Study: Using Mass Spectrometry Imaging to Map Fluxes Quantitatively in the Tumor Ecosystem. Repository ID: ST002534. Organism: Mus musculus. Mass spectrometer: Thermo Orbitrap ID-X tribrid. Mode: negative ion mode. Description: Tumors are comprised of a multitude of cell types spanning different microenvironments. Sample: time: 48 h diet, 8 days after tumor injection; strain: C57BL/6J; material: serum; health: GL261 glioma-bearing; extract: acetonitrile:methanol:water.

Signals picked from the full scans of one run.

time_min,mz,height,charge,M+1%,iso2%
2.10,291.997,4.2e4,1,12,10
2.10,224.023,2.4e4,-,-,-
2.10,193.058,2.4e4,-,-,-
2.10,224.025,2.3e4,-,-,-
2.10,188.055,1.9e4,-,-,-
2.10,181.053,1.7e4,-,-,-
2.10,190.048,1.7e4,-,-,-
2.10,111.020,1.3e4,-,-,-
2.10,288.987,1.1e4,-,-,-
2.10,193.057,9.9e3,-,-,-
2.10,192.055,9.3e3,-,-,-
2.10,276.031,9.0e3,-,-,-
2.10,455.939,8.9e3,-,-,-
2.10,227.068,7.2e3,-,-,-
2.10,196.031,6.8e3,-,-,-
2.10,221.013,5.9e3,-,-,-
2.10,117.035,5.8e3,-,-,-
2.10,295.971,5.5e3,-,-,-
2.10,348.954,4.5e3,-,-,-
2.10,365.013,3.9e3,-,-,-
2.10,248.974,3.0e3,-,-,-
2.14,92.040,2.0e4,-,-,-
2.14,118.031,1.9e4,-,-,-
2.14,92.043,1.2e4,-,-,-
2.14,111.021,1.2e4,-,-,-
2.14,274.986,1.1e4,-,-,-
2.14,275.983,8.6e3,-,-,-
2.14,227.070,7.0e3,-,-,-
2.14,196.011,6.8e3,-,-,-
2.14,196.029,6.4e3,-,-,-
2.14,91.981,6.4e3,-,-,-
2.14,92.090,6.3e3,-,-,-
2.14,289.990,6.2e3,-,-,-
2.14,295.968,4.5e3,-,-,-
2.14,373.946,4.3e3,-,-,-
2.14,91.038,4.3e3,-,-,-
2.14,92.090,4.1e3,-,-,-
2.14,180.968,3.6e3,-,-,-
2.14,214.019,3.2e3,-,-,-
2.17,188.046,1.2e5,-,-,-
2.17,188.053,3.3e4,-,-,-
2.17,227.035,3.2e4,-,-,-
2.17,270.976,3.1e4,1,31,9
2.17,186.046,2.5e4,-,-,-
2.17,193.069,2.5e4,-,-,-
2.17,225.026,2.1e4,-,-,-
2.17,271.979,2.0e4,-,-,-
2.17,272.983,1.7e4,-,-,-
2.17,173.425,1.2e4,-,-,-
2.17,87.009,8.7e3,-,-,-
2.17,199.039,8.0e3,-,-,-
2.17,115.021,7.4e3,-,-,-
2.17,92.299,6.5e3,-,-,-
2.17,269.982,4.6e3,-,-,-
2.17,77.970,4.2e3,-,-,-
2.17,369.975,3.6e3,-,-,-
2.17,433.914,3.5e3,-,-,-
2.17,273.021,3.1e3,-,-,-
2.21,190.058,8.3e4,-,-,-
2.21,90.030,6.0e4,1,7,36
2.21,92.039,3.5e4,-,-,-
2.21,92.039,3.0e4,-,-,-
2.21,89.027,2.6e4,-,-,-
2.21,92.041,2.3e4,-,-,-
2.21,272.990,2.2e4,-,-,-
2.21,193.068,2.0e4,-,-,-
2.21,192.068,1.8e4,-,-,-
2.21,92.044,1.7e4,-,-,-
2.21,92.044,1.4e4,-,-,-
2.21,291.001,9.0e3,-,-,-
2.21,89.029,8.9e3,-,-,-
2.21,226.032,7.0e3,-,-,-
2.21,160.062,6.8e3,-,-,-
2.21,269.980,6.8e3,-,-,-
2.21,92.011,6.7e3,-,-,-
2.21,195.069,6.6e3,-,-,-
2.21,92.001,6.1e3,-,-,-
2.21,290.994,5.5e3,-,-,-
2.21,282.080,5.3e3,-,-,-
2.21,89.033,4.9e3,-,-,-
2.21,199.041,4.8e3,-,-,-
2.21,192.999,4.4e3,-,-,-
2.21,275.985,4.4e3,-,-,-
2.21,195.012,4.3e3,-,-,-
2.21,91.041,4.1e3,-,-,-
2.21,350.968,3.6e3,-,-,-
2.21,178.018,3.4e3,-,-,-
2.21,89.012,3.3e3,-,-,-
2.21,91.042,3.2e3,-,-,-
2.21,213.150,3.1e3,-,-,-
2.21,89.276,3.0e3,-,-,-
2.24,92.039,2.7e4,-,-,-
2.24,92.045,1.5e4,-,-,-
2.24,351.964,1.1e4,-,-,-
2.24,355.017,9.1e3,-,-,-
2.24,89.029,8.4e3,-,-,-
2.24,135.047,7.9e3,-,-,-
2.24,89.030,7.1e3,-,-,-
2.24,92.059,6.6e3,-,-,-
2.24,167.035,3.4e3,-,-,-
2.27,119.035,7.6e4,-,-,-
2.27,204.068,2.5e4,-,-,-
2.27,172.960,2.3e4,-,-,-
2.27,220.063,2.2e4,-,-,-
2.27,204.070,1.6e4,-,-,-
2.27,182.054,1.5e4,-,-,-
2.27,135.045,1.4e4,-,-,-
2.27,220.065,1.2e4,-,-,-
2.27,201.058,8.7e3,-,-,-
2.27,217.053,8.5e3,-,-,-
2.27,203.072,6.3e3,-,-,-
2.27,447.953,5.3e3,-,-,-
2.27,452.928,3.9e3,-,-,-
2.31,191.058,2.1e4,-,-,-
2.31,166.056,1.8e4,-,-,-
2.31,73.030,1.7e4,-,-,-
2.31,146.926,7.3e3,-,-,-
2.31,146.928,3.4e3,-,-,-
2.31,243.138,2.9e3,-,-,-
2.34,171.141,2.3e4,-,-,-
2.34,258.921,1.2e4,-,-,-
2.34,473.847,8.3e3,-,-,-
2.34,249.010,8.0e3,-,-,-
2.34,272.883,6.1e3,-,-,-
2.34,173.959,5.2e3,-,-,-
2.34,297.156,5.0e3,-,-,-
2.34,73.030,4.8e3,-,-,-
2.34,140.986,3.4e3,-,-,-
2.38,414.877,2.5e4,-,-,-
2.38,249.007,1.5e4,-,-,-
2.38,194.940,1.2e4,-,-,-
2.38,194.942,1.1e4,-,-,-
2.38,241.102,7.0e3,-,-,-
2.38,213.108,4.7e3,-,-,-
2.38,436.859,4.1e3,-,-,-
2.38,451.330,3.8e3,-,-,-
2.38,496.826,3.5e3,-,-,-
2.38,240.099,3.4e3,-,-,-
2.38,819.561,3.2e3,-,-,-
2.38,208.935,3.1e3,-,-,-
2.38,366.036,3.0e3,-,-,-
2.41,152.003,1.4e5,1,3,-
2.41,292.892,2.6e4,1,11,10
2.41,235.954,1.7e4,-,-,-
2.41,116.928,1.5e4,-,-,-
2.41,335.902,9.8e3,-,-,-
2.41,155.947,9.1e3,-,-,-
2.41,370.869,7.9e3,1,33,-
2.41,362.970,6.5e3,-,-,-
2.41,338.896,6.1e3,-,-,-
2.41,395.870,6.0e3,-,-,-
2.41,176.929,5.5e3,-,-,-
2.41,156.944,5.4e3,-,-,-
2.41,325.968,4.7e3,-,-,-
2.41,112.955,4.5e3,-,-,-
2.41,154.951,4.4e3,-,-,-
2.41,358.881,4.3e3,-,-,-
2.41,285.134,3.8e3,-,-,-
2.41,821.568,3.7e3,-,-,-
2.41,596.829,3.7e3,-,-,-
2.41,574.804,3.5e3,-,-,-
2.41,303.233,3.0e3,-,-,-
2.45,310.902,1.7e4,-,-,-
2.45,194.906,1.7e4,-,-,-
2.45,255.089,8.1e3,-,-,-
2.45,272.886,6.2e3,-,-,-
2.45,413.880,6.1e3,-,-,-
2.45,155.948,5.2e3,-,-,-
2.45,78.959,4.5e3,-,-,-
2.45,283.274,3.8e3,-,-,-
2.45,412.825,3.5e3,-,-,-
2.45,134.866,3.2e3,-,-,-
2.45,485.135,2.9e3,-,-,-
2.48,474.844,4.0e4,-,-,-
2.48,232.927,2.7e4,-,-,-
2.48,128.035,1.5e4,-,-,-
2.48,235.956,1.4e4,-,-,-
2.48,293.891,6.1e3,-,-,-
2.48,313.931,5.8e3,-,-,-
2.48,552.821,5.3e3,1,57,-
2.48,298.160,4.7e3,-,-,-
2.48,255.091,4.7e3,-,-,-
2.48,233.924,4.6e3,-,-,-
2.48,398.863,4.0e3,-,-,-
2.48,440.873,3.8e3,-,-,-
2.48,235.171,3.8e3,-,-,-
2.48,481.353,3.5e3,-,-,-
2.48,265.151,3.2e3,-,-,-
2.48,514.837,3.1e3,-,-,-
2.48,99.926,3.0e3,-,-,-
2.52,232.925,2.9e4,1,11,11
2.52,116.035,1.4e4,-,-,-
2.52,337.899,1.1e4,-,-,-
2.52,173.957,9.9e3,-,-,-
2.52,198.954,8.0e3,-,-,-
2.52,258.924,7.3e3,-,-,-
2.52,476.841,6.9e3,1,26,-
2.52,118.042,5.4e3,-,-,-
2.52,118.043,4.5e3,-,-,-
2.52,416.874,4.1e3,-,-,-
